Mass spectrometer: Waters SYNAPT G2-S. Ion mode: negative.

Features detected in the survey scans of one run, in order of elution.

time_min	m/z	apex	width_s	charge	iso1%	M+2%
2.90	319.137	3.4e3	6	-	-	-
2.90	223.060	3.2e3	4	-	-	-
2.90	132.045	2.0e3	15	-	-	-
2.90	335.167	1.5e3	7	-	-	-
2.90	385.109	1.1e3	4	-	-	-
2.90	209.081	6.9e2	4	-	-	-
2.90	262.109	2.7e2	8	-	-	-
2.92	847.255	1.3e3	5	-	-	-
2.92	849.268	1.1e3	8	-	-	-
2.92	266.065	6.6e2	8	-	-	-
2.92	376.136	5.5e2	28	-	-	-
2.93	877.169	3.4e3	5	-	-	-
2.93	463.082	3.0e3	5	-	-	-
2.93	1104.155	1.8e3	5	-	-	-
2.93	201.112	1.5e3	6	-	-	-
2.93	448.081	1.2e3	5	-	-	-
2.93	663.183	1.1e3	7	-	-	-
2.93	1137.164	8.8e2	5	-	-	-
2.93	183.102	7.5e2	5	-	-	-
2.93	544.997	7.2e2	6	-	-	-
2.93	616.194	6.6e2	7	-	-	-
2.93	543.039	5.2e2	5	-	-	-
2.93	1106.164	3.8e2	5	-	-	-
2.93	389.142	3.4e2	6	-	-	-
2.96	688.086	3.8e3	4	-	-	-
2.96	680.059	3.5e3	10	1	36	-
2.96	119.049	2.4e3	5	-	-	-
2.96	307.137	2.0e3	5	-	-	-
2.96	204.066	1.7e3	5	-	-	-
2.96	713.067	1.6e3	9	-	-	-
2.96	721.096	1.2e3	5	-	-	-
2.96	513.059	6.5e2	5	-	-	-
2.96	145.014	4.1e2	11	-	-	-
2.96	101.024	2.7e2	28	-	-	-
2.96	661.168	2.7e2	6	-	-	-
2.98	284.030	1.5e3	5	-	-	-
2.98	256.117	1.5e3	3	-	-	-
2.98	807.221	9.0e2	7	-	-	-
2.98	153.091	8.3e2	11	-	-	-
2.98	424.156	6.9e2	6	-	-	-
2.98	257.136	3.3e2	8	-	-	-
2.98	574.151	3.0e2	4	-	-	-
2.98	525.027	2.5e2	11	-	-	-
3.00	171.102	4.3e3	6	-	-	-
3.00	467.054	3.7e3	6	1	40	-
3.00	416.152	2.2e3	7	-	-	-
3.00	155.107	1.7e3	4	-	-	-
3.00	427.192	1.6e3	4	-	-	-
3.00	491.150	1.1e3	5	-	-	-
3.00	196.060	8.8e2	4	-	-	-
3.00	225.111	7.8e2	4	-	-	-
3.00	377.179	5.6e2	6	-	-	-
3.00	483.027	5.2e2	4	-	-	-
3.00	696.031	5.1e2	7	-	-	-
3.00	339.105	4.1e2	5	-	-	-
3.00	447.992	4.0e2	7	-	-	-
3.00	447.179	4.0e2	13	-	-	-
3.00	547.107	3.1e2	5	-	-	-
3.01	245.091	3.2e3	4	-	-	-
3.01	239.088	2.5e3	4	-	-	-
3.01	364.176	2.0e3	13	-	-	-
3.01	346.093	1.7e3	6	-	-	-
3.01	283.059	9.7e2	4	-	-	-
3.01	413.140	9.4e2	4	-	-	-
3.01	279.016	3.7e2	14	-	-	-
3.03	120.045	3.1e3	4	-	-	-
3.03	285.168	2.8e3	3	-	-	-
3.03	136.040	1.5e3	4	-	-	-
3.03	187.096	6.3e2	5	-	-	-
3.03	215.127	4.9e2	10	-	-	-
3.03	273.165	3.9e2	11	-	-	-
3.03	326.158	3.0e2	10	-	-	-
3.03	153.018	3.0e2	14	-	-	-
3.05	371.128	3.6e3	5	1	11	-
3.05	123.045	3.2e3	41	1	11	-
3.05	682.074	2.7e3	5	1	34	-
3.05	715.083	1.8e3	6	1	37	-
3.05	318.135	1.1e3	6	-	-	-
3.05	595.158	1.0e3	4	-	-	-
3.05	731.057	6.0e2	4	-	-	-
3.05	795.221	5.1e2	5	-	-	-
3.05	689.196	4.7e2	4	-	-	-
3.05	254.979	3.8e2	15	-	-	-
3.05	595.122	2.9e2	13	-	-	-
3.07	165.018	4.6e3	5	-	-	-
3.07	693.102	3.0e3	4	1	41	-
3.07	923.174	2.4e3	3	-	-	-
3.07	819.219	2.1e3	4	-	-	-
3.07	397.145	1.8e3	5	-	-	-
3.07	287.147	1.3e3	6	-	-	-
3.07	403.156	1.2e3	5	-	-	-
3.07	254.047	1.0e3	11	-	-	-
3.07	305.157	9.8e2	4	-	-	-
3.07	547.010	9.5e2	4	-	-	-
3.07	129.091	9.4e2	4	-	-	-
3.07	103.003	9.0e2	9	-	-	-
3.07	835.188	7.1e2	4	-	-	-
3.07	130.998	6.4e2	13	-	-	-
3.07	121.029	5.5e2	10	-	-	-
3.07	331.136	5.4e2	12	-	-	-
3.07	173.117	4.7e2	4	-	-	-
3.07	210.043	3.3e2	7	-	-	-
3.07	341.086	3.3e2	9	-	-	-
3.07	737.169	3.2e2	6	-	-	-
3.07	705.194	2.7e2	12	-	-	-
3.07	429.079	2.4e2	18	-	-	-
3.08	809.238	3.3e3	4	-	-	-
3.08	199.096	2.8e3	4	-	-	-
3.08	893.165	2.7e3	5	1	48	-
3.08	469.069	2.3e3	6	1	24	-
3.08	253.033	2.2e3	7	-	-	-
3.08	658.140	1.1e3	4	-	-	-
3.08	536.122	7.5e2	11	-	-	-
3.08	503.076	7.5e2	4	-	-	-
3.08	849.268	6.6e2	5	1	46	-
3.08	272.021	5.3e2	4	-	-	-
3.08	204.029	2.6e2	9	-	-	-
3.10	405.114	4.2e3	5	-	-	-
3.10	308.074	3.0e3	5	-	-	-
3.10	433.108	3.0e3	6	1	18	-
3.10	289.163	2.3e3	8	1	16	-
3.10	240.122	2.1e3	5	-	-	-
3.10	359.131	1.5e3	5	-	-	-
3.10	518.159	1.0e3	6	-	-	-
3.10	515.073	9.0e2	7	-	-	-
3.10	485.043	7.2e2	5	-	-	-
3.10	407.085	6.3e2	6	-	-	-
3.10	373.143	5.0e2	7	-	-	-
3.10	346.127	4.0e2	9	-	-	-
3.10	524.207	3.3e2	7	-	-	-
3.10	723.108	2.9e2	9	-	-	-
3.12	433.073	1.8e3	5	-	-	-
3.12	375.125	1.6e3	6	-	-	-
3.12	223.060	1.3e3	5	-	-	-
3.12	243.141	1.2e3	4	-	-	-
3.12	209.043	8.6e2	4	-	-	-
3.12	240.083	4.9e2	7	-	-	-
3.12	231.086	4.3e2	9	-	-	-
3.15	404.178	4.7e3	4	-	-	-
3.15	211.060	1.3e3	7	-	-	-
3.15	361.125	9.6e2	6	-	-	-
3.15	417.171	7.1e2	7	-	-	-
3.15	342.096	4.9e2	13	-	-	-
3.15	315.177	4.6e2	5	-	-	-
3.15	205.006	4.4e2	9	-	-	-
3.15	333.004	3.6e2	19	-	-	-
3.15	178.086	2.6e2	10	-	-	-
3.16	262.110	1.5e3	6	-	-	-
3.16	431.186	9.8e2	6	-	-	-
3.16	547.139	7.3e2	5	-	-	-
3.16	269.138	4.2e2	20	-	-	-
3.16	192.065	3.5e2	6	-	-	-
3.16	611.156	3.4e2	5	-	-	-
3.16	124.006	3.4e2	7	-	-	-
3.16	428.039	3.0e2	21	-	-	-
3.18	358.147	3.8e3	4	-	-	-
3.18	248.091	3.5e3	4	-	-	-
3.18	403.192	2.2e3	5	1	21	-
3.18	365.178	1.8e3	6	-	-	-
3.18	276.089	1.2e3	3	-	-	-
3.18	243.122	9.1e2	14	-	-	-
3.18	238.107	8.4e2	3	-	-	-
3.18	162.022	6.5e2	7	-	-	-
3.18	199.133	6.1e2	6	-	-	-
3.18	147.045	5.5e2	5	-	-	-
3.18	399.034	4.3e2	14	-	-	-
3.18	295.128	3.4e2	15	-	-	-
3.18	397.107	3.2e2	17	-	-	-
3.18	479.106	2.9e2	9	-	-	-
3.18	401.139	2.9e2	6	-	-	-
3.20	439.155	2.5e3	4	-	-	-
3.20	383.128	2.5e3	4	-	-	-
3.20	171.102	2.1e3	5	-	-	-
3.20	417.207	1.3e3	5	-	-	-
3.20	236.091	1.1e3	3	-	-	-
3.20	273.168	9.9e2	4	-	-	-
3.20	128.034	8.8e2	4	-	-	-
3.20	415.118	6.2e2	4	-	-	-
3.20	371.076	5.5e2	4	-	-	-
3.20	343.135	5.1e2	6	-	-	-
3.20	389.141	5.1e2	7	-	-	-
3.20	382.186	4.8e2	4	-	-	-
3.20	372.145	2.7e2	8	-	-	-
3.20	259.116	2.6e2	9	-	-	-
3.20	441.163	2.5e2	5	-	-	-
3.20	167.070	2.4e2	7	-	-	-
3.21	158.060	4.2e3	4	-	-	-
3.21	217.142	2.6e3	4	-	-	-
3.21	186.055	2.2e3	4	-	-	-
3.21	142.066	1.2e3	4	-	-	-
3.21	403.156	1.2e3	11	-	-	-
3.21	272.053	8.8e2	4	-	-	-
3.21	212.091	7.7e2	6	-	-	-
3.21	453.170	7.5e2	6	-	-	-
3.21	116.050	5.2e2	4	-	-	-
3.21	333.188	4.9e2	5	-	-	-
3.21	260.148	4.9e2	9	-	-	-
3.21	489.173	4.5e2	5	-	-	-
3.21	261.132	3.5e2	7	-	-	-
3.21	329.119	3.4e2	6	-	-	-
